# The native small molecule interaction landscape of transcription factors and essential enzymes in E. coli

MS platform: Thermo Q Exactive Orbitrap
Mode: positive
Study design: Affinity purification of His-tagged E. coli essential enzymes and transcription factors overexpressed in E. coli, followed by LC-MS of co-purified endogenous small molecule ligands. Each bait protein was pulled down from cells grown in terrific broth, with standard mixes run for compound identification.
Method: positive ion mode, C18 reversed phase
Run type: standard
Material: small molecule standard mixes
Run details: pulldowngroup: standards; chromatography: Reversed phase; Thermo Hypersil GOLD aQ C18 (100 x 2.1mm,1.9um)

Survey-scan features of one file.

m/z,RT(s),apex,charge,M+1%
202.454,32,7.1e4,-,-
340.890,32,7.0e4,-,-
328.940,32,6.8e4,-,-
308.882,32,6.8e4,-,-
153.489,32,6.8e4,-,-
175.973,32,6.8e4,-,-
240.957,32,6.7e4,-,-
328.890,32,6.6e4,-,-
167.920,32,6.3e4,-,-
210.938,32,6.1e4,-,-
180.954,32,6.0e4,-,-
414.927,32,5.9e4,-,-
200.999,32,5.9e4,-,-
338.970,32,5.3e4,-,-
284.955,32,5.2e4,-,-
242.973,32,4.7e4,-,-
165.489,32,4.7e4,-,-
334.881,32,4.7e4,-,-
396.806,32,4.6e4,-,-
169.917,32,4.6e4,-,-
385.908,32,4.5e4,-,-
308.972,32,4.5e4,-,-
328.872,32,4.0e4,-,-
384.855,32,3.8e4,-,-
175.951,32,3.6e4,-,-
303.871,32,3.3e4,-,-
356.885,33,2.8e5,1,15
234.980,33,2.7e5,-,-
347.982,33,2.7e5,-,-
277.949,33,2.6e5,-,-
414.890,33,2.5e5,-,-
577.823,33,2.4e5,1,27
284.983,33,2.3e5,-,-
185.964,33,2.2e5,-,-
319.001,33,2.0e5,-,-
194.117,33,1.9e5,-,-
218.013,33,1.9e5,-,-
238.959,33,1.8e5,-,-
354.958,33,1.8e5,-,-
153.495,33,1.8e5,-,-
168.020,33,1.7e5,-,-
253.973,33,1.7e5,-,-
307.874,33,1.7e5,-,-
296.881,33,1.6e5,-,-
233.026,33,1.5e5,-,-
325.933,33,1.4e5,-,-
206.962,33,1.4e5,-,-
182.944,33,1.4e5,-,-
182.977,33,1.2e5,-,-
354.887,33,1.2e5,-,-
281.989,33,1.2e5,-,-
350.893,33,1.2e5,-,-
176.008,33,1.1e5,-,-
342.905,33,1.1e5,-,-
279.946,33,1.1e5,-,-
250.988,33,1.1e5,-,-
265.952,33,1.0e5,-,-
363.858,33,1.0e5,-,-
499.810,33,9.6e4,-,-
206.969,33,9.5e4,-,-
190.499,33,8.5e4,-,-
241.936,33,8.2e4,-,-
199.004,33,7.8e4,-,-
280.962,33,7.1e4,-,-
235.976,33,7.0e4,-,-
396.857,33,6.8e4,-,-
323.888,33,6.7e4,-,-
391.864,33,6.6e4,-,-
326.944,33,6.2e4,-,-
193.962,33,6.1e4,-,-
386.917,33,5.9e4,-,-
253.925,33,5.6e4,-,-
151.951,33,5.4e4,-,-
165.920,33,5.4e4,-,-
316.939,33,5.2e4,-,-
429.853,33,5.0e4,-,-
203.976,33,4.9e4,-,-
224.963,33,4.9e4,-,-
155.492,33,4.9e4,-,-
257.987,33,4.8e4,-,-
305.438,33,4.7e4,-,-
322.986,33,4.5e4,-,-
382.901,33,4.5e4,-,-
482.807,33,4.3e4,-,-
181.997,33,4.2e4,-,-
255.989,33,4.2e4,-,-
314.892,33,4.1e4,-,-
337.960,33,3.9e4,-,-
384.830,33,3.8e4,-,-
247.948,33,3.6e4,-,-
330.842,33,3.5e4,-,-
173.901,33,3.3e4,-,-
176.967,34,1.0e5,-,-
181.969,34,6.3e4,-,-
306.984,34,6.1e4,-,-
370.940,34,5.5e4,-,-
314.883,34,5.4e4,-,-
304.988,34,5.1e4,-,-
199.980,34,4.5e4,-,-
250.876,34,4.4e4,-,-
